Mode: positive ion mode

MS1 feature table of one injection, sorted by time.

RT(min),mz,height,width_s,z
6.31,257.228,1.1e1,3,-
6.31,170.969,3.0e0,4,-
6.32,690.253,6.1e0,2,-
6.32,160.966,3.0e0,2,-
6.33,143.962,1.0e1,4,-
6.33,159.967,1.7e1,3,-
6.33,113.011,8.1e0,4,-
6.34,169.978,2.2e1,5,-
6.34,669.164,1.6e1,4,-
6.35,112.015,3.8e1,33,-
6.35,110.016,2.2e1,5,-
6.35,171.994,1.7e1,4,-
6.36,478.147,1.4e1,5,-
6.36,149.957,7.1e0,5,-
6.37,101.505,5.1e0,9,-
6.38,114.968,1.0e1,4,-
6.39,547.291,2.3e1,3,-
6.40,156.972,1.4e1,3,-
6.40,124.954,6.1e0,4,-
6.41,140.950,5.1e0,6,-
6.41,129.958,3.0e0,4,-
6.41,139.028,3.0e0,3,-
6.42,156.972,1.4e1,3,-
6.42,130.009,1.1e1,4,-
6.44,182.186,4.1e0,4,-
6.44,143.962,1.2e1,12,-
6.44,111.519,1.0e1,9,-
6.45,156.968,1.3e1,3,-
6.46,420.105,6.1e0,4,-
6.48,154.992,1.7e1,8,-
6.48,140.992,1.0e1,9,-
6.48,102.028,7.1e0,6,-
6.49,303.890,7.1e0,3,-
6.49,138.965,5.1e0,4,-
6.49,112.513,3.0e0,4,-
6.49,1024.804,2.0e0,4,-
6.49,111.520,9.7e0,8,-
6.49,137.992,7.1e0,4,-
6.49,204.964,3.6e0,4,-
6.52,110.018,1.7e1,6,-
6.54,100.013,7.1e0,3,-
6.54,985.374,2.0e0,5,-
6.55,147.972,6.1e0,5,-
6.55,201.004,6.1e0,5,-
6.55,169.976,1.5e1,4,-
6.55,137.091,2.0e0,5,-
6.56,145.931,1.8e1,8,-
6.57,111.983,2.4e1,7,-
6.57,169.980,1.7e1,4,-
6.58,129.077,4.1e0,4,-
6.59,114.970,1.3e1,10,-
6.60,144.982,5.1e0,4,-
6.60,112.517,7.1e0,4,-
6.60,802.269,4.1e0,3,-
6.60,110.518,4.1e0,9,-
6.61,149.954,6.2e0,4,-
6.61,109.520,3.4e0,3,-
6.61,163.088,2.3e0,4,-
6.62,549.298,1.4e1,5,-
6.63,154.984,2.0e1,3,-
6.63,115.965,1.8e1,23,-
6.63,113.016,6.1e0,6,-
6.63,108.961,2.0e0,5,-
6.64,467.040,2.0e0,5,-
6.66,159.970,1.4e1,4,-
6.66,102.011,1.3e1,4,-
6.68,112.017,3.5e1,13,-
6.68,131.966,8.1e0,4,-
6.69,111.987,1.9e1,4,-
6.69,111.516,1.2e1,7,-
6.69,117.962,1.0e1,3,-
6.72,158.004,2.4e1,14,-
6.72,156.965,1.5e1,7,-
6.73,112.964,1.4e1,7,-
6.73,143.966,1.4e1,4,-
6.73,238.938,3.0e0,4,-
6.74,169.981,2.1e1,9,-
6.74,126.954,5.1e0,7,-
6.76,102.015,6.1e0,10,-
6.76,509.104,2.0e0,4,-
6.77,171.997,1.3e1,4,-
6.78,117.961,9.1e0,4,-
6.78,391.284,6.1e0,3,-
6.79,111.984,2.6e1,4,-
6.79,187.962,1.0e1,5,-
6.79,128.029,3.0e0,4,-
6.80,139.989,1.8e1,8,-
6.81,126.959,6.1e0,3,-
6.83,245.861,3.0e0,5,-
6.84,111.521,1.4e1,4,-
6.84,116.978,4.1e0,4,-
6.84,110.513,3.1e0,3,-
6.84,146.969,3.0e0,5,-
6.86,145.931,1.7e1,8,-
6.86,114.070,3.0e0,4,-
6.86,101.046,1.5e0,3,-
6.88,195.911,3.0e0,2,-
6.88,139.031,2.1e0,5,-
6.89,241.888,1.4e1,8,-
6.89,111.518,1.1e1,6,-
6.91,110.018,2.7e1,25,-
6.91,111.981,2.3e1,8,-
6.91,143.961,1.3e1,5,-
6.91,155.988,4.1e0,3,-
6.92,113.017,9.1e0,8,-
6.92,129.947,6.1e0,3,-
6.93,112.959,1.8e1,6,-
6.93,163.096,5.1e0,6,-
6.93,109.025,3.0e0,5,-
6.93,114.970,1.6e1,13,-
6.94,116.976,2.0e0,4,-
6.94,153.124,2.0e0,6,-
6.95,158.004,2.3e1,22,-
6.95,182.983,1.2e1,4,-
6.95,114.964,9.1e0,5,-
6.96,259.901,4.1e0,6,-
6.97,599.307,2.8e1,4,-
6.97,156.967,1.6e1,6,-
6.97,102.008,7.1e0,7,-
6.97,223.988,5.1e0,3,-
6.97,315.242,4.1e0,3,-
6.98,100.508,2.0e1,14,-
6.98,285.169,1.4e1,6,-
6.98,101.503,4.1e0,7,-
6.99,195.915,6.1e0,4,-
7.00,275.873,7.1e0,3,-
7.02,145.929,1.4e1,4,-
7.02,241.885,1.2e1,10,-
7.03,499.139,3.0e0,4,-
7.04,114.973,1.2e1,5,-
7.04,1832.825,2.0e0,4,-
7.04,184.990,9.1e0,6,-
7.04,237.937,3.0e0,4,-
7.05,330.066,2.1e1,2,-
7.05,171.993,1.6e1,5,-
7.05,147.059,2.0e0,5,-
7.06,112.956,1.9e1,4,-
7.06,138.971,4.2e0,3,-
7.07,115.965,2.1e1,15,-
7.07,130.005,1.0e1,3,-
7.07,102.029,5.1e0,8,-
7.07,124.966,5.1e0,5,-
7.09,529.166,1.2e1,4,-
7.09,153.009,2.0e0,4,-
7.09,111.517,1.0e1,14,-
7.11,139.990,1.3e1,6,-
7.11,176.973,8.1e0,6,-
7.11,110.516,6.1e0,4,-
7.13,177.131,2.8e1,3,-
7.13,159.117,2.1e1,5,-
7.13,265.215,9.1e0,4,-
7.13,161.131,3.0e0,4,-
7.14,384.157,2.6e1,3,-
7.14,387.141,2.1e1,2,-
7.14,692.340,8.1e0,4,-
7.14,199.989,6.1e0,8,-
7.15,141.956,3.5e1,4,-
7.15,142.990,5.9e0,4,-
7.16,143.961,1.3e1,13,-
7.16,126.952,8.4e0,5,-
7.16,475.327,4.1e0,4,-
7.19,325.092,5.1e0,5,-
7.20,661.288,1.4e1,4,-
7.20,130.009,9.3e0,4,-
7.20,131.970,6.4e0,3,-
7.20,675.227,6.1e0,3,-
7.20,101.510,3.0e0,3,-
7.21,111.985,2.0e1,4,-
7.21,182.974,1.7e1,4,-
7.23,169.971,1.8e1,3,-
7.23,100.014,3.0e0,4,-
7.24,148.021,2.0e0,4,-
7.26,127.963,3.0e0,5,-
7.26,258.888,1.4e1,6,-
7.26,100.965,2.0e0,5,-
7.28,159.965,2.0e1,3,-
7.28,116.987,3.0e0,5,-
7.29,110.520,3.0e0,5,-
7.29,109.021,3.0e0,6,-
7.30,154.994,2.2e1,6,-
7.30,102.027,1.4e1,4,-
7.30,126.960,7.1e0,3,-
7.32,241.885,1.8e1,9,-
7.33,176.972,1.1e1,5,-
7.33,130.005,5.5e0,4,-
7.34,169.975,1.9e1,3,-
7.34,363.785,4.1e0,3,-
7.34,171.146,3.0e0,7,-
7.35,100.014,5.1e0,5,-
7.35,151.946,2.7e0,5,-
7.36,158.005,1.8e1,5,-
7.36,115.966,1.7e1,4,-
7.36,226.179,1.4e1,3,-
7.36,111.517,9.1e0,2,-
7.37,140.985,9.1e0,3,-
7.37,195.919,5.1e0,4,-
7.37,259.886,3.0e0,3,-
7.37,396.224,1.3e1,3,-
7.38,111.983,2.5e1,17,-
7.39,313.899,5.1e0,3,-
